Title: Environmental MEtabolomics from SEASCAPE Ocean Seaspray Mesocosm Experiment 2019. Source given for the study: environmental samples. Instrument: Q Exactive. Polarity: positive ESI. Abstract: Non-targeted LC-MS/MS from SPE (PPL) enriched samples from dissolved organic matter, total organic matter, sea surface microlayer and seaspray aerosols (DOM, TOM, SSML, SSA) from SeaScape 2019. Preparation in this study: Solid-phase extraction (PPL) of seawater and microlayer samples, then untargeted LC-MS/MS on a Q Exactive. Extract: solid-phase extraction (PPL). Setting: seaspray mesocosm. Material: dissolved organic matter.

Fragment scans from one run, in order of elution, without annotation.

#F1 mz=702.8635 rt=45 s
90.976|32 158.964|67 226.951|100

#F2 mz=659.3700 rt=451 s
129.981|1 659.372|100

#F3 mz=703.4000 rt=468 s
67.220|2 703.398|100

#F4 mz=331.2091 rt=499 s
229.183|1 331.210|100

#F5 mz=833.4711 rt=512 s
833.471|100

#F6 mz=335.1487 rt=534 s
109.064|7 119.084|7 123.079|6 145.100|6 151.075|6 157.100|8 161.095|7 163.074|6 175.110|6 187.111|9 191.106|6 201.089|8 201.126|6 203.105|6 205.085|7 211.110|8 213.127|6 215.106|11 215.142|8 225.126|6 229.122|16 243.102|7 243.137|13 247.131|9 257.116|10 261.110|7 261.148|6 271.132|14 271.166|6 275.126|12 289.141|13 299.126|8 303.131|7 317.137|15 317.174|7 335.144|100

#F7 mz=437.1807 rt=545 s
81.069|18 93.069|22 107.085|16 119.084|20 131.085|16 145.099|18 147.079|18 149.095|16 161.095|19 167.070|14 177.089|18 179.069|16 189.090|17 213.126|17 215.104|20 227.104|23 231.100|18 243.137|17 267.136|16 269.151|19 271.132|19 281.152|19 285.147|22 295.131|21 355.152|22 361.124|17 377.162|18 387.263|17 391.179|20 393.188|18 401.233|18 405.272|17 437.176|100

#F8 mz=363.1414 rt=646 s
81.069|4 109.064|4 121.065|4 121.101|5 123.080|4 131.085|5 135.080|5 149.096|4 159.080|4 163.075|5 163.111|5 165.090|4 171.116|5 185.095|4 187.111|4 199.111|5 201.090|4 211.111|4 215.106|5 217.121|4 225.127|5 227.105|4 239.142|5 253.121|5 257.115|5 257.155|8 271.132|5 271.170|7 281.153|5 285.147|7 299.163|11 303.159|8 317.175|6 327.159|5 345.167|8 363.143|100

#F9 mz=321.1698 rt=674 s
119.085|11 121.064|12 127.075|11 133.100|12 143.085|10 145.100|9 147.079|13 147.116|10 157.101|9 159.117|11 161.096|16 163.074|10 171.116|10 173.095|12 173.132|10 187.074|11 187.111|14 189.126|10 201.090|16 201.127|12 203.106|11 215.107|19 215.142|18 219.101|12 219.137|10 229.120|11 233.116|15 243.100|11 243.137|14 247.132|11 257.155|17 261.148|29 275.163|21 285.147|12 303.160|25 321.167|100

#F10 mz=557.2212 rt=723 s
89.060|6 143.033|8 149.023|26 157.049|3 189.054|24 193.049|100 227.052|14 233.080|17 237.077|6 251.090|8 255.086|22 281.101|21 295.117|44 309.134|17 325.123|5 379.102|5 441.135|6

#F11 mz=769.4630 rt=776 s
111.043|4 135.080|4 249.882|4 378.897|5 539.743|5 673.415|15 691.436|50 709.442|100 710.445|10 751.442|8 769.462|73

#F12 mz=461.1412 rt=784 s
81.070|4 101.059|6 109.101|4 115.058|4 119.086|6 121.065|7 121.101|6 123.118|4 131.086|4 139.076|6 149.096|9 149.174|4 151.076|8 159.080|11 171.117|4 177.092|4 187.110|6 189.092|7 191.106|4 201.091|4 203.106|4 211.096|8 217.123|7 227.143|4 229.159|4 337.337|4 345.131|8 355.187|4 363.142|9 389.250|4 461.138|100
